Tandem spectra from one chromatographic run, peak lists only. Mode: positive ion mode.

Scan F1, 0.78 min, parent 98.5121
m_z = [98.0592, 98.0729, 99.0024];
abundance = [77, 100, 49];

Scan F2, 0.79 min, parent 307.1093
m_z = [89.0641, 145.0530, 185.0390, 186.0491, 191.1434, 193.0640, 220.0716, 223.0031, 228.1507, 234.0651, 238.0760, 247.1762, 273.2300, 277.0519, 279.0077, 280.0633, 291.0733, 305.1732];
abundance = [31, 46, 33, 39, 36, 28, 79, 30, 31, 39, 100, 28, 31, 31, 33, 35, 30, 28];

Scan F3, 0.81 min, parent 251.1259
m_z = [123.0815, 133.1011, 137.0730, 143.9918, 155.1052, 161.0967, 162.0317, 162.1025, 173.0619, 173.0854, 193.0861, 193.1634, 209.0065, 215.0711, 227.9735, 233.1778, 243.0770, 251.1278];
abundance = [35, 34, 40, 34, 34, 34, 39, 37, 41, 52, 63, 35, 44, 35, 34, 45, 46, 100];

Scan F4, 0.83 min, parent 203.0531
m_z = [85.0242, 105.0725, 109.0694, 123.0816, 124.9923, 126.0436, 157.0848, 162.0014, 167.0759, 167.1067, 169.0877, 179.0496, 185.1121, 187.0973, 188.0698, 197.0176, 201.0986, 203.0503];
abundance = [27, 26, 26, 34, 20, 28, 19, 26, 21, 20, 85, 24, 20, 22, 24, 23, 30, 100];

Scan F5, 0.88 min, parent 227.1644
m_z = [107.0523, 114.0922, 123.0842, 127.0764, 127.1094, 136.0716, 149.0623, 151.1139, 154.9121, 156.9951, 174.1358, 178.0720, 182.0548, 186.9576, 197.0873, 208.1050, 209.0881, 209.1522];
abundance = [44, 53, 53, 46, 69, 48, 48, 47, 45, 56, 53, 47, 45, 77, 53, 54, 47, 100];

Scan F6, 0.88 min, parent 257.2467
m_z = [81.0678, 111.0781, 117.0909, 123.0771, 125.0945, 141.1150, 158.0630, 183.0970, 195.1440, 196.1339, 197.0845, 205.1246, 211.9802, 221.1485, 230.0222, 240.1660, 249.0457, 257.2501];
abundance = [36, 32, 26, 27, 30, 43, 49, 33, 36, 32, 85, 35, 31, 28, 30, 34, 28, 100];

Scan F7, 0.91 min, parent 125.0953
m_z = [82.0647, 83.0220, 84.9595, 91.0527, 97.0636, 98.9689, 107.0854, 108.0916, 125.0938];
abundance = [33, 45, 30, 36, 55, 20, 53, 48, 100];

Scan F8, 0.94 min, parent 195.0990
m_z = [94.0726, 97.0655, 129.0363, 132.9704, 135.1063, 136.0750, 137.0563, 139.0374, 144.9620, 153.0029, 154.9814, 167.9842, 174.0755, 175.1026, 177.0917, 178.1330, 187.0836, 195.0972];
abundance = [39, 44, 34, 38, 40, 40, 37, 33, 45, 33, 42, 37, 35, 37, 34, 40, 39, 100];

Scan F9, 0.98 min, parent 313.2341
m_z = [99.0816, 151.0752, 151.1495, 167.0091, 168.1544, 172.0957, 181.9851, 183.0958, 193.1646, 211.1389, 215.1762, 225.0862, 230.1611, 269.0662, 273.0428, 281.0238, 281.9377, 313.2349];
abundance = [16, 18, 15, 20, 20, 15, 15, 33, 15, 21, 16, 17, 15, 19, 18, 19, 15, 100];

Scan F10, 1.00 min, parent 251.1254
m_z = [107.0874, 133.0989, 141.0962, 149.1034, 153.0841, 162.0318, 162.0798, 174.9870, 176.0880, 192.0599, 201.0479, 205.0877, 211.0262, 232.0591, 233.1536, 243.1205, 249.1525, 251.1259];
abundance = [17, 16, 18, 18, 16, 20, 20, 16, 24, 16, 17, 17, 29, 15, 14, 19, 22, 100];

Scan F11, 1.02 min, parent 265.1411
m_z = [107.0730, 122.0713, 125.0635, 155.0013, 162.0545, 171.1113, 174.0808, 183.0998, 194.0980, 198.0374, 217.0349, 217.0964, 223.1042, 229.0405, 241.0613, 247.1325, 249.1472, 265.1426];
abundance = [19, 22, 22, 20, 23, 23, 19, 21, 24, 18, 22, 20, 26, 19, 23, 18, 30, 100];

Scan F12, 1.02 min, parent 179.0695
m_z = [94.0650, 95.9738, 101.0924, 110.0620, 115.0562, 123.0408, 130.9630, 133.0691, 138.0944, 143.1048, 144.1064, 157.9781, 159.0469, 160.0639, 160.1092, 163.1116, 163.1293, 179.0686];
abundance = [31, 33, 25, 46, 29, 37, 34, 32, 28, 38, 32, 32, 25, 39, 39, 38, 38, 100];

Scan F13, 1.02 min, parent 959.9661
m_z = [181.0503, 267.1391, 301.0270, 325.0964, 341.1512, 355.9970, 376.9726, 412.4554, 422.0021, 461.0506, 535.9122, 581.7471, 633.1788, 715.1415, 757.0682, 779.3339, 817.0923, 959.9579];
abundance = [30, 25, 28, 28, 27, 31, 24, 31, 37, 30, 26, 24, 31, 31, 28, 25, 32, 100];

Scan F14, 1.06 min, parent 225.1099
m_z = [112.9716, 123.0837, 123.1190, 142.9536, 149.1276, 151.0199, 157.0474, 162.1355, 172.0069, 175.1158, 178.0932, 180.9486, 183.1024, 185.1201, 200.9717, 203.0400, 210.0857, 225.1096];
abundance = [23, 24, 24, 23, 27, 35, 26, 27, 23, 27, 30, 32, 28, 23, 29, 35, 25, 100];

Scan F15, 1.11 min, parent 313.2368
m_z = [81.0682, 99.0453, 109.0985, 157.0832, 165.0904, 166.1291, 167.0709, 175.0370, 181.0745, 183.0970, 185.0770, 189.1288, 196.0617, 241.0297, 253.1411, 281.0139, 293.2074, 313.2366];
abundance = [21, 22, 23, 32, 24, 23, 22, 21, 23, 35, 21, 24, 21, 21, 24, 26, 30, 100];

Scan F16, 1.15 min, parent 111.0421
m_z = [83.0002, 83.0510, 87.0030, 88.0222, 90.0085, 99.0146, 99.9642, 111.0438];
abundance = [18, 20, 21, 19, 27, 26, 6, 100];

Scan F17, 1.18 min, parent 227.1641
m_z = [82.0251, 97.0969, 99.0836, 100.0476, 125.0968, 127.1077, 167.1401, 169.0009, 175.1447, 178.0746, 186.9559, 189.0630, 191.0323, 199.0823, 206.0881, 209.1517, 210.1520, 227.1668];
abundance = [43, 59, 54, 48, 45, 59, 66, 53, 42, 45, 56, 51, 66, 50, 45, 84, 48, 100];

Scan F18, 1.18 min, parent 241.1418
m_z = [84.8909, 85.1017, 95.0489, 99.0440, 116.9662, 134.0247, 143.1058, 149.1034, 153.0840, 165.0956, 170.1374, 183.1007, 207.1397, 213.0497, 214.1130, 220.0472, 225.0951, 241.1409];
abundance = [50, 52, 37, 36, 42, 33, 31, 39, 38, 34, 49, 36, 34, 39, 42, 38, 38, 100];

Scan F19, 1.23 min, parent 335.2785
m_z = [97.0773, 99.0836, 113.1323, 131.9683, 151.0967, 156.0376, 175.0106, 183.1025, 191.0309, 193.0927, 195.1219, 204.8742, 251.1600, 255.2361, 308.1116, 312.7210, 318.2365, 331.2258];
abundance = [54, 68, 67, 58, 65, 100, 74, 60, 61, 65, 62, 61, 58, 70, 59, 54, 55, 70];

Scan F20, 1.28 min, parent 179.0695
m_z = [109.0880, 114.9709, 116.9769, 119.0242, 126.9693, 133.0644, 137.0257, 142.0897, 143.1034, 147.0437, 151.0771, 156.9727, 159.0493, 161.0614, 161.0967, 163.0734, 163.1521, 179.0687];
abundance = [66, 70, 55, 64, 59, 56, 76, 86, 59, 81, 64, 69, 86, 56, 67, 63, 67, 100];

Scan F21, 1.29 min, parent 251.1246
m_z = [95.0470, 101.0583, 112.0375, 122.9735, 125.0567, 133.0874, 139.1125, 143.1129, 144.0634, 150.0979, 166.1392, 187.0760, 193.8797, 207.1425, 234.0285, 235.0576, 249.2371, 251.1233];
abundance = [15, 17, 15, 26, 16, 20, 19, 19, 20, 15, 20, 17, 18, 16, 16, 18, 16, 100];

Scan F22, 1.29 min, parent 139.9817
m_z = [91.0223, 94.0322, 95.0877, 97.0651, 97.9922, 98.9570, 99.0812, 109.0409, 111.0423, 113.0921, 113.9648, 114.0922, 116.9659, 117.0436, 121.0285, 121.9688, 122.0246, 139.9826];
abundance = [40, 42, 96, 62, 41, 41, 55, 57, 51, 48, 57, 50, 50, 54, 100, 80, 100, 72];

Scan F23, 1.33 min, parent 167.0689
m_z = [84.9598, 99.0084, 107.0503, 107.0853, 114.0625, 123.0903, 124.0853, 125.9878, 129.0702, 136.0531, 138.0243, 139.9802, 143.9978, 144.9620, 144.9955, 148.9674, 149.9493, 167.0695];
abundance = [73, 35, 49, 36, 40, 35, 43, 76, 42, 46, 55, 35, 68, 76, 33, 37, 43, 100];

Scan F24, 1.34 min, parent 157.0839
m_z = [84.9568, 94.9598, 95.0838, 96.0867, 97.0649, 106.9896, 111.0842, 139.0046, 139.0726, 139.1148, 140.0778, 141.0607, 141.0914, 144.0419, 146.0339, 148.1315, 155.0977, 157.0831];
abundance = [16, 13, 17, 16, 24, 17, 24, 9, 14, 17, 27, 10, 15, 18, 13, 8, 14, 100];

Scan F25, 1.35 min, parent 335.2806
m_z = [89.0566, 99.1191, 117.0930, 133.0644, 137.0590, 141.0938, 155.0358, 165.0724, 181.0930, 183.0835, 185.1931, 206.0623, 221.0421, 223.0921, 242.1263, 245.0709, 250.1292, 277.1445];
abundance = [60, 70, 64, 63, 100, 84, 71, 65, 60, 65, 85, 66, 79, 66, 64, 62, 72, 68];

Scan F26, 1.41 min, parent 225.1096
m_z = [113.1027, 121.0651, 123.1234, 127.1172, 143.1040, 150.0979, 163.0785, 166.9577, 180.1099, 181.0797, 182.1567, 183.0321, 183.0917, 190.0922, 195.1191, 206.0910, 207.1356, 225.1109];
abundance = [19, 18, 19, 19, 18, 20, 22, 17, 18, 17, 18, 19, 21, 23, 22, 19, 23, 100];

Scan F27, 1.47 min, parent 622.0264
m_z = [262.0781, 266.0743, 269.9440, 290.9254, 301.1580, 316.9361, 323.1457, 339.2188, 349.9686, 381.2342, 413.2187, 442.9531, 466.0412, 469.0933, 475.9880, 488.1026, 540.0181, 622.0273];
abundance = [22, 22, 25, 25, 23, 23, 22, 26, 25, 22, 29, 25, 23, 25, 24, 22, 25, 100];

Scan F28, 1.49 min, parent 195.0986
m_z = [89.0581, 95.0528, 116.9619, 127.1105, 129.0318, 136.0728, 137.0590, 142.0921, 144.0253, 145.0195, 147.0327, 150.0687, 170.9734, 175.0658, 177.1130, 179.0682, 184.0587, 195.0971];
abundance = [23, 25, 19, 24, 24, 19, 20, 19, 25, 25, 21, 24, 29, 28, 22, 19, 27, 100];

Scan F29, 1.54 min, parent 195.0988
m_z = [93.0707, 100.0417, 101.0624, 109.0278, 126.9491, 135.0971, 136.0717, 136.9753, 137.0264, 151.1837, 153.0447, 154.9691, 167.9790, 170.9734, 175.0947, 181.9824, 186.0898, 195.0975];
abundance = [55, 62, 47, 44, 36, 37, 26, 35, 31, 11, 33, 55, 74, 21, 11, 7, 33, 100];

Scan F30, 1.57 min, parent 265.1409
m_z = [90.9711, 95.0858, 106.0489, 112.9485, 165.1619, 167.1068, 180.0914, 181.0825, 199.0656, 207.0597, 209.1245, 224.0138, 224.1001, 230.1008, 243.1516, 247.0931, 249.1486, 265.1410];
abundance = [15, 19, 20, 22, 23, 18, 16, 18, 15, 15, 17, 15, 18, 16, 22, 21, 19, 100];

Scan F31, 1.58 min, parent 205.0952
m_z = [79.0582, 93.0708, 97.9608, 105.0685, 114.9710, 123.0794, 139.0727, 143.0488, 144.0778, 145.9283, 146.0617, 159.0620, 169.0849, 170.0597, 181.9610, 187.0947, 188.0708, 202.1036];
abundance = [28, 33, 22, 27, 27, 23, 22, 24, 27, 27, 42, 22, 37, 25, 30, 44, 100, 26];

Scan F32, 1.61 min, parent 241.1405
m_z = [95.0490, 95.0878, 97.0676, 99.0460, 109.1026, 114.0902, 125.0960, 126.9515, 151.0738, 173.0568, 176.0827, 183.1006, 192.0765, 193.0531, 200.0148, 204.0925, 225.1549, 241.1438];
abundance = [44, 42, 46, 50, 48, 43, 86, 44, 40, 49, 40, 57, 40, 44, 47, 44, 91, 100];

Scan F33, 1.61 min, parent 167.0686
m_z = [93.0727, 120.0459, 122.0274, 125.0146, 125.0635, 132.0346, 138.0571, 143.9705, 143.9994, 144.9611, 146.0725, 148.0905, 149.9611, 153.0301, 155.0607, 156.0377, 156.0699, 167.0706];
abundance = [23, 27, 22, 19, 29, 25, 19, 24, 23, 20, 21, 23, 28, 24, 21, 24, 33, 100];

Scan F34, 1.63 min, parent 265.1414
m_z = [81.0718, 98.0592, 137.0568, 137.0986, 153.0497, 162.0014, 180.9648, 185.0688, 192.0406, 207.0997, 208.1080, 210.0541, 213.1281, 239.0761, 244.0917, 247.0419, 248.9987, 265.1406];
abundance = [29, 20, 18, 17, 19, 20, 21, 19, 19, 17, 19, 19, 25, 18, 17, 21, 19, 100];

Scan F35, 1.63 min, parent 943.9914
m_z = [217.0496, 286.0450, 309.0964, 317.0389, 383.0609, 434.1068, 440.9681, 441.0056, 473.2621, 525.5253, 573.1387, 592.1456, 601.5728, 607.0463, 658.5250, 666.9490, 752.2079, 943.9882];
abundance = [51, 53, 52, 48, 47, 39, 41, 57, 44, 46, 49, 45, 61, 72, 41, 47, 46, 100];

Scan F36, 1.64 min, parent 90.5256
m_z = [79.0164, 88.0222, 90.5242];
abundance = [100, 69, 28];

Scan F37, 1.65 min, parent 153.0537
m_z = [93.0324, 95.0490, 95.0858, 109.0666, 110.0975, 125.0012, 125.0603, 127.0052, 130.9835, 135.0440, 139.0586, 153.0573];
abundance = [39, 40, 43, 47, 39, 52, 46, 34, 58, 28, 52, 100];

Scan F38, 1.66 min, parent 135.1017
m_z = [89.0604, 97.9903, 114.0880, 122.0274, 123.9698, 135.0995];
abundance = [100, 78, 41, 79, 56, 59];

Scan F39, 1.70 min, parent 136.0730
m_z = [89.0585, 95.0877, 107.0503, 108.0358, 109.0984, 136.0747];
abundance = [38, 38, 30, 35, 26, 100];

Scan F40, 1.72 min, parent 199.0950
m_z = [96.9990, 100.0516, 125.0946, 125.9811, 135.0809, 135.9488, 153.0935, 157.0879, 158.9566, 165.0597, 167.0322, 171.0958, 180.0705, 181.0503, 182.0962, 183.1375, 191.0556, 199.0921];
abundance = [23, 21, 21, 19, 20, 19, 20, 19, 21, 19, 21, 22, 22, 31, 19, 19, 21, 100];

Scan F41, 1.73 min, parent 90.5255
m_z = [79.0175, 88.0204, 88.4124, 88.9947, 90.5241];
abundance = [48, 100, 9, 14, 40];

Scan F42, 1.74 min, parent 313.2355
m_z = [85.0302, 95.0877, 109.1005, 114.0859, 120.0850, 155.0730, 167.1042, 183.0958, 191.0775, 194.1151, 212.0903, 218.9633, 229.0675, 277.1787, 279.1107, 279.1538, 297.0768, 313.2360];
abundance = [21, 20, 17, 18, 17, 23, 23, 18, 20, 17, 18, 17, 21, 28, 17, 19, 21, 100];

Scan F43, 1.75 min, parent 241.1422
m_z = [85.1053, 109.1026, 115.0711, 145.0865, 150.9687, 157.0848, 179.0922, 181.0784, 183.1011, 187.1353, 197.0427, 201.0901, 201.1381, 223.0418, 223.1255, 225.0474, 230.8250, 241.1410];
abundance = [44, 47, 39, 43, 37, 34, 39, 54, 100, 55, 37, 54, 39, 50, 36, 36, 38, 78];

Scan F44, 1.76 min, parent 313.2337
m_z = [111.0821, 118.0481, 129.0476, 155.0681, 161.1296, 179.0390, 183.0944, 187.1109, 197.1181, 199.0767, 205.0820, 215.0421, 250.9664, 255.1249, 271.2668, 273.2663, 292.1020, 313.2365];
abundance = [16, 19, 14, 14, 16, 15, 14, 15, 16, 15, 15, 22, 14, 21, 21, 19, 15, 100];

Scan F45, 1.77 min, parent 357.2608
m_z = [155.0681, 155.1003, 169.0527, 181.0370, 181.0890, 183.0982, 185.1770, 197.0808, 199.0998, 199.1188, 211.0493, 214.8555, 226.0446, 243.0678, 273.0494, 314.0618, 329.1270, 357.2587];
abundance = [32, 43, 35, 39, 39, 38, 33, 51, 39, 54, 39, 64, 36, 32, 32, 34, 31, 100];

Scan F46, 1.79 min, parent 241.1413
m_z = [123.1256, 134.0869, 153.0988, 155.1770, 165.0852, 168.9777, 177.0918, 177.1235, 179.1135, 179.1454, 181.1225, 182.0575, 183.0963, 193.9932, 205.9825, 206.0881, 209.0094, 241.1408];
abundance = [64, 53, 49, 48, 100, 63, 66, 55, 57, 49, 52, 63, 84, 57, 51, 63, 54, 81];

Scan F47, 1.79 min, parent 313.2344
m_z = [114.0891, 117.0952, 139.0492, 149.1325, 157.0803, 157.1047, 178.0163, 180.0832, 183.0959, 191.0583, 195.1052, 213.0207, 215.1091, 235.1583, 270.0453, 273.0658, 292.0509, 313.2353];
abundance = [19, 17, 17, 24, 17, 19, 18, 22, 30, 22, 24, 18, 25, 19, 17, 18, 17, 100];

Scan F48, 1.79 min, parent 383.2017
m_z = [115.0775, 117.0931, 171.9887, 181.0797, 183.0969, 184.1086, 191.0610, 209.0727, 223.0947, 225.0265, 225.1101, 229.0735, 267.0318, 294.9288, 297.1865, 339.1419, 349.2995, 358.2134];
abundance = [26, 23, 22, 24, 100, 25, 27, 26, 53, 25, 81, 25, 23, 24, 25, 24, 25, 26];

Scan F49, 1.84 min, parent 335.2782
m_z = [89.0566, 126.1038, 133.0824, 136.0554, 152.0453, 181.0845, 183.0984, 195.1240, 196.1284, 211.0608, 223.0477, 223.0928, 256.0942, 275.2020, 303.1173, 333.1642, 333.2003, 335.2803];
abundance = [34, 35, 35, 31, 34, 36, 47, 43, 37, 33, 32, 95, 35, 33, 65, 33, 36, 100];

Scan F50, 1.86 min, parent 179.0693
m_z = [93.0726, 97.9883, 119.0502, 123.0176, 133.0254, 133.0610, 143.0725, 143.1045, 146.0411, 148.0444, 150.9760, 153.0029, 159.0318, 160.0010, 161.0645, 163.1318, 166.0675, 179.0684];
abundance = [50, 52, 55, 61, 50, 52, 56, 49, 80, 100, 65, 55, 57, 58, 75, 50, 56, 70];

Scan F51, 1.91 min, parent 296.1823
m_z = [82.0268, 96.0400, 110.0661, 111.0779, 114.0932, 139.0773, 141.0938, 155.1101, 183.0979, 199.0850, 200.2030, 229.0855, 237.1501, 249.2213, 257.2448, 275.2540, 277.2240, 280.2443];
abundance = [17, 15, 15, 17, 19, 16, 18, 18, 100, 16, 18, 19, 19, 15, 37, 15, 17, 20];

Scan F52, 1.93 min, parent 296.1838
m_z = [127.0723, 129.0363, 137.0963, 139.0421, 151.1397, 153.0742, 155.1077, 163.0633, 166.0829, 175.1421, 183.0979, 200.2312, 235.2009, 239.2365, 249.0614, 256.1133, 265.1088, 274.0456];
abundance = [42, 50, 52, 45, 47, 54, 43, 42, 48, 46, 100, 48, 43, 83, 43, 45, 44, 55];

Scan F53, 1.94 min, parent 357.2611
m_z = [127.0387, 141.0938, 160.1142, 163.0760, 183.0986, 184.1018, 194.0348, 195.0663, 197.0662, 215.0653, 240.1013, 245.0679, 251.1332, 290.1616, 305.6736, 322.1458, 355.2841, 357.2620];
abundance = [17, 24, 20, 19, 100, 18, 14, 20, 15, 21, 17, 16, 17, 15, 19, 19, 54, 61];

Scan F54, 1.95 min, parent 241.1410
m_z = [82.0701, 109.1025, 110.1036, 125.0981, 141.0914, 153.0520, 153.0865, 163.0722, 163.1092, 180.0965, 183.0986, 186.0084, 207.1339, 219.1957, 223.1545, 225.1517, 230.0946, 241.1414];
abundance = [50, 61, 70, 80, 51, 56, 49, 50, 51, 53, 94, 55, 50, 58, 59, 74, 55, 100];

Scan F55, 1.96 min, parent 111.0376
m_z = [87.0028, 97.9509, 99.0143, 99.9462];
abundance = [74, 59, 100, 50];

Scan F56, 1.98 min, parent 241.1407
m_z = [99.0459, 111.0422, 125.0989, 137.0659, 137.0915, 153.0889, 153.1356, 165.0978, 181.0493, 183.1006, 185.1471, 193.1219, 200.1242, 205.1301, 207.1052, 207.1463, 221.0982, 241.1421];
abundance = [62, 56, 68, 77, 51, 53, 64, 51, 53, 97, 47, 47, 53, 62, 53, 53, 58, 100];

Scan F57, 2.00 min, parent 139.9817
m_z = [81.9458, 94.0668, 95.0837, 97.0650, 98.9539, 109.0423, 111.0422, 114.0895, 116.9649, 117.9702, 118.0469, 121.9702, 122.0576, 123.0792, 126.0434, 127.0476, 134.0200, 139.9823];
abundance = [18, 17, 27, 27, 12, 17, 17, 14, 19, 12, 27, 16, 12, 16, 21, 17, 15, 100];

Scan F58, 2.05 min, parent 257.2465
m_z = [83.0835, 89.0595, 97.1008, 110.1037, 123.0462, 125.0923, 126.0413, 139.0749, 162.0798, 190.0511, 191.1022, 193.1385, 194.0818, 202.0865, 215.0012, 239.0595, 240.1537, 257.2500];
abundance = [23, 23, 26, 23, 28, 23, 26, 25, 25, 24, 23, 22, 22, 25, 22, 26, 24, 100];

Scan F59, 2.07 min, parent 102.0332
m_z = [79.0190, 84.9605, 86.0230, 88.0224, 91.9750, 98.9846, 100.0298];
abundance = [100, 29, 35, 88, 18, 27, 28];

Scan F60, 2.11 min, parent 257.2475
m_z = [89.0585, 93.0697, 101.0584, 103.0748, 110.9774, 113.0985, 126.0413, 128.0806, 152.9906, 156.1418, 160.0739, 161.0967, 198.1129, 199.0178, 221.1523, 236.0523, 239.1588, 257.2455];
abundance = [18, 17, 16, 20, 21, 18, 20, 17, 18, 19, 18, 16, 16, 17, 16, 17, 28, 100];

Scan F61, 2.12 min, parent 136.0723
m_z = [104.0155, 108.9573, 126.0681, 127.0455, 136.0731];
abundance = [47, 54, 14, 100, 60];

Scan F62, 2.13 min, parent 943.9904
m_z = [197.0789, 345.9486, 375.0410, 398.8817, 415.1201, 430.0525, 447.1721, 451.9479, 459.1271, 651.1682, 685.6166, 718.9739, 719.8965, 737.0504, 784.1637, 790.0032, 824.8214, 943.9816];
abundance = [17, 20, 24, 22, 22, 20, 19, 18, 18, 16, 27, 22, 17, 16, 16, 29, 18, 100];

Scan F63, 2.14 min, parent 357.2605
m_z = [125.0923, 153.0938, 155.1051, 177.0970, 178.0799, 179.0655, 183.1002, 193.0391, 197.0761, 198.0757, 225.1040, 229.0373, 235.0942, 240.0890, 255.2073, 354.9773, 355.2795, 357.2586];
abundance = [29, 36, 33, 37, 30, 29, 60, 35, 37, 31, 30, 31, 30, 29, 32, 33, 65, 100];

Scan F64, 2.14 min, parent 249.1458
m_z = [105.0684, 125.1368, 143.0867, 143.1034, 170.0596, 171.1034, 179.0495, 190.0565, 191.1434, 192.0680, 198.1408, 202.0751, 204.0412, 209.1215, 218.1021, 231.1029, 231.1312, 249.1454];
abundance = [48, 54, 48, 61, 59, 44, 44, 47, 42, 38, 62, 51, 40, 65, 40, 36, 48, 100];

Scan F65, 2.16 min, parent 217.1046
m_z = [99.0428, 108.0936, 124.0405, 125.0945, 141.0866, 147.0325, 155.0333, 155.1076, 158.0818, 165.0391, 173.0880, 181.0796, 183.1029, 185.1011, 187.1080, 194.9482, 199.9470, 217.1032];
abundance = [46, 36, 50, 30, 36, 42, 38, 30, 37, 41, 50, 38, 42, 43, 52, 42, 32, 100];

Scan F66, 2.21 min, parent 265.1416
m_z = [101.0203, 101.0583, 106.0693, 113.0941, 121.0497, 127.1529, 139.1170, 141.0677, 144.9882, 161.1346, 171.1163, 181.0314, 194.0817, 211.1155, 219.0131, 219.0690, 224.0730, 265.1406];
abundance = [22, 24, 24, 24, 29, 26, 24, 24, 27, 22, 23, 23, 28, 24, 30, 22, 25, 100];

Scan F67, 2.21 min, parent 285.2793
m_z = [117.0564, 125.0633, 129.0204, 135.0831, 152.0575, 162.0316, 165.0876, 179.0468, 220.1384, 222.1073, 223.1395, 225.0770, 241.0927, 253.0325, 260.1023, 267.1534, 283.2875, 285.2831];
abundance = [45, 49, 42, 49, 54, 49, 43, 49, 48, 42, 45, 45, 49, 47, 51, 42, 44, 100];

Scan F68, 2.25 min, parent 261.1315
m_z = [123.0484, 126.0480, 127.0454, 132.0733, 141.0895, 176.9515, 191.1434, 197.0593, 199.0317, 200.1355, 209.1588, 224.0910, 232.0922, 235.0881, 242.1140, 243.0522, 243.1823, 261.1331];
abundance = [15, 14, 11, 15, 14, 15, 12, 14, 11, 12, 11, 11, 11, 11, 14, 11, 14, 100];

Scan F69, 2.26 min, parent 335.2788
m_z = [89.0586, 99.1172, 123.0462, 132.1098, 171.0566, 183.0970, 209.1042, 218.0933, 223.0878, 231.0878, 256.0815, 275.1590, 289.0214, 301.1063, 320.2716, 333.1787, 333.1920, 335.2777];
abundance = [100, 51, 45, 49, 42, 43, 48, 45, 51, 47, 55, 77, 58, 45, 45, 54, 55, 81];

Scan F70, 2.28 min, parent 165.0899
m_z = [84.9623, 98.9727, 99.0459, 107.0497, 119.0838, 123.0820, 124.0837, 125.9855, 126.0480, 140.9899, 141.9807, 142.9626, 143.9959, 147.0446, 149.0208, 151.0346, 163.0328, 165.0904];
abundance = [37, 40, 35, 35, 45, 39, 100, 51, 50, 40, 40, 34, 39, 35, 53, 34, 60, 72];

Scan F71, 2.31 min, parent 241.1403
m_z = [99.0795, 109.0651, 133.1033, 137.0962, 143.9655, 155.0655, 160.1166, 161.0638, 162.9997, 165.0554, 174.0702, 181.0823, 183.1069, 200.9547, 205.0863, 222.1133, 226.1281, 241.1437];
abundance = [77, 45, 53, 44, 46, 98, 50, 53, 52, 72, 44, 48, 100, 46, 50, 47, 44, 65];

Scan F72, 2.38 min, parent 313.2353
m_z = [83.0128, 104.1107, 109.1025, 125.1011, 141.0913, 149.0256, 170.1243, 187.1492, 199.1466, 199.9610, 223.0801, 237.0918, 262.1583, 275.2083, 278.1116, 291.0730, 311.1616, 313.2343];
abundance = [27, 24, 35, 23, 29, 23, 25, 24, 25, 23, 22, 26, 22, 23, 28, 23, 24, 100];

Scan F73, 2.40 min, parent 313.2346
m_z = [85.1035, 93.0573, 134.0684, 143.0748, 166.0956, 183.1077, 193.0887, 205.0875, 209.1243, 219.1015, 239.0959, 249.0644, 267.0576, 292.0746, 293.1185, 295.1130, 296.1898, 313.2375];
abundance = [22, 22, 17, 18, 18, 20, 17, 28, 19, 19, 17, 19, 18, 22, 18, 19, 18, 100];

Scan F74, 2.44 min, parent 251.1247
m_z = [84.0157, 106.9433, 109.0672, 116.9640, 139.0772, 151.1130, 152.0428, 163.1470, 167.0757, 167.1040, 175.1078, 191.0703, 209.1156, 223.0987, 225.0293, 234.0801, 241.0540, 251.1283];
abundance = [10, 8, 9, 8, 9, 8, 8, 8, 11, 9, 8, 14, 11, 10, 9, 10, 8, 100];

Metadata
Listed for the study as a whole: Homo sapiens, environmental samples
Mass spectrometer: maXis
Preparation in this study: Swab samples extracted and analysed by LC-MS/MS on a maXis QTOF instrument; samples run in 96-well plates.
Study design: Untargeted MS/MS of swabs from human skin (hand) and from surfaces in their homes (walls and floors of living room, bedroom, kitchen, bathroom) in Amazon cities. The design allows comparing body skin with house surfaces and surfaces between rooms and cities.
Material: house floor surface
Data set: Amazon skin and environmental samples
